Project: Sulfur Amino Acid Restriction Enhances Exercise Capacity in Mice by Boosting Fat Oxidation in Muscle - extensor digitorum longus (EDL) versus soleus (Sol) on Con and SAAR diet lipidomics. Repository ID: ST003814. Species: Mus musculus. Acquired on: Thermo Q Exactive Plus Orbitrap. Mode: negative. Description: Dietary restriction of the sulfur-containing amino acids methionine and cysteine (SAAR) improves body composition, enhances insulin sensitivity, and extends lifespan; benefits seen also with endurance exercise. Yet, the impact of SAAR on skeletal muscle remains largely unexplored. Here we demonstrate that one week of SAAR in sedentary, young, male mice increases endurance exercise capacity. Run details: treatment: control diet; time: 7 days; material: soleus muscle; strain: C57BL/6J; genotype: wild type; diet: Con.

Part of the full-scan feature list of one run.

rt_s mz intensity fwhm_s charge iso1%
728 463.146 3.9e5 12 - -
728 309.101 3.7e5 15 - -
728 579.535 3.2e5 8 - -
728 457.368 3.1e5 14 - -
728 609.546 2.8e5 14 - -
728 897.777 2.0e5 6 - -
730 442.110 7.5e5 14 - -
730 490.147 5.3e5 4 - -
730 739.585 4.9e5 7 - -
730 341.223 4.8e5 8 - -
730 450.096 4.2e5 14 - -
730 346.283 3.6e5 10 - -
730 488.150 3.2e5 8 - -
730 465.307 2.9e5 84 - -
730 539.504 2.0e5 8 - -
730 719.617 1.8e5 7 - -
731 273.135 9.9e5 10 - -
731 671.586 9.0e5 13 1 48
731 655.421 5.5e5 11 1 44
731 919.881 5.2e5 7 1 73
731 423.384 3.7e5 17 - -
731 958.559 3.3e5 6 1 40
731 368.241 2.7e5 8 - -
731 560.447 2.5e5 7 - -
731 463.345 2.4e5 7 - -
731 381.229 2.2e5 13 - -
731 213.150 2.1e5 64 - -
731 778.595 1.7e5 27 - -
732 451.343 6.9e5 10 1 24
732 734.310 6.7e5 14 1 31
732 615.442 3.3e5 10 1 43
732 733.550 3.1e5 11 1 39
732 807.537 2.6e5 13 1 32
732 423.224 2.3e5 17 - -
732 621.372 2.2e5 10 - -
732 582.417 1.9e5 8 - -
732 499.363 1.7e5 10 - -
732 688.268 1.6e5 7 - -
732 704.021 1.3e5 52 - -
732 530.376 1.3e5 8 - -
